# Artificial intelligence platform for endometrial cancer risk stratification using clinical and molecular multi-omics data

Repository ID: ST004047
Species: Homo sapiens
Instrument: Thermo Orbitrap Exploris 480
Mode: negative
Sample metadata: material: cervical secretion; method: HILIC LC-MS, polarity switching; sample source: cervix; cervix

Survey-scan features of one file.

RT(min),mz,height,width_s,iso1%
1.15,262.944,1.9e5,5,-
1.15,220.977,1.8e5,10,-
1.15,909.548,1.7e5,7,-
1.16,297.028,1.9e6,9,-
1.16,349.026,1.1e6,8,-
1.16,261.003,8.1e5,9,-
1.16,83.014,7.2e5,8,-
1.16,244.933,5.2e5,9,-
1.16,313.002,4.8e5,7,-
1.16,280.051,3.6e5,25,-
1.16,262.096,3.4e5,10,-
1.16,82.961,3.4e5,8,-
1.16,215.005,3.0e5,8,-
1.16,365.000,2.7e5,6,-
1.16,521.421,1.9e5,7,-
1.16,160.912,1.8e5,13,-
1.16,519.406,1.3e5,4,-
1.17,121.972,2.1e6,11,-
1.17,78.919,1.9e6,5,-
1.17,71.014,1.4e6,12,-
1.17,255.088,1.0e6,21,35
1.17,111.025,5.4e5,12,-
1.17,248.973,4.3e5,43,-
1.17,136.002,2.3e5,7,-
1.17,111.009,2.2e5,11,-
1.17,307.037,1.9e5,9,-
1.17,718.459,1.5e5,9,-
1.17,114.936,1.5e5,7,-
1.18,134.047,8.1e5,9,-
1.18,206.013,8.0e5,12,-
1.18,119.035,4.8e5,13,-
1.18,187.061,4.0e5,26,-
1.18,81.953,3.0e5,51,-
1.18,215.023,2.7e5,6,-
1.18,160.991,2.6e5,5,-
1.18,419.317,1.5e5,9,-
1.19,73.030,2.0e6,10,-
1.19,193.023,1.0e6,14,-
1.19,99.926,7.6e5,70,-
1.19,112.017,5.7e5,10,-
1.19,138.971,5.0e5,71,-
1.19,389.243,3.8e5,11,-
1.19,219.008,3.0e5,13,-
1.19,119.970,2.9e5,20,-
1.19,218.981,2.2e5,8,-
1.19,213.041,2.0e5,9,-
1.19,185.046,1.7e5,4,-
1.19,250.938,1.7e5,4,-
1.19,141.021,1.7e5,7,-
1.20,114.934,1.5e6,36,-
1.20,201.958,1.0e6,26,-
1.20,99.009,5.5e5,9,-
1.20,205.029,5.4e5,40,-
1.20,299.065,4.3e5,14,-
1.20,92.051,3.6e5,20,-
1.20,249.085,3.4e5,21,-
1.20,214.072,2.3e5,8,-
1.20,275.031,2.3e5,18,-
1.20,351.063,1.8e5,9,-
1.20,174.934,1.8e5,5,-
1.20,226.181,1.6e5,11,-
1.20,137.025,1.5e5,7,-
1.20,246.026,1.5e5,5,-
1.20,136.992,1.4e5,3,-
1.21,151.013,6.9e5,15,-
1.21,247.996,6.2e5,12,-
1.21,119.982,3.0e5,7,-
1.21,833.519,2.3e5,19,-
1.21,489.358,1.8e5,10,-
1.21,86.000,1.8e5,13,-
1.21,273.044,1.4e5,9,-
1.21,226.120,1.3e5,3,-
1.22,223.034,4.8e5,12,-
1.22,297.113,3.4e5,26,-
1.22,160.041,1.4e5,5,-
1.22,203.038,1.3e5,5,-
1.24,283.070,3.2e5,8,-
1.24,576.472,2.2e5,13,-
1.24,98.939,1.9e5,9,-
1.24,417.226,1.8e5,5,-
1.24,167.010,1.7e5,8,-
1.24,196.025,1.2e5,4,-
1.25,129.019,1.3e6,20,-
1.25,255.039,9.6e5,11,-
1.25,132.924,6.7e5,68,-
1.25,257.078,5.5e5,15,-
1.25,195.998,5.0e5,13,-
1.25,211.036,2.9e5,23,-
1.25,304.134,2.3e5,19,-
1.25,842.591,1.6e5,9,-
1.25,254.140,1.4e5,5,-
1.25,206.007,1.3e5,11,-
1.26,115.015,1.2e6,11,-
1.26,497.168,9.1e5,21,-
1.26,241.003,3.9e5,7,-
1.26,249.580,2.8e5,24,-
1.26,141.936,2.0e5,23,-
1.26,191.028,1.8e5,9,-
1.26,123.934,1.5e5,13,-
1.26,133.002,1.4e5,6,-
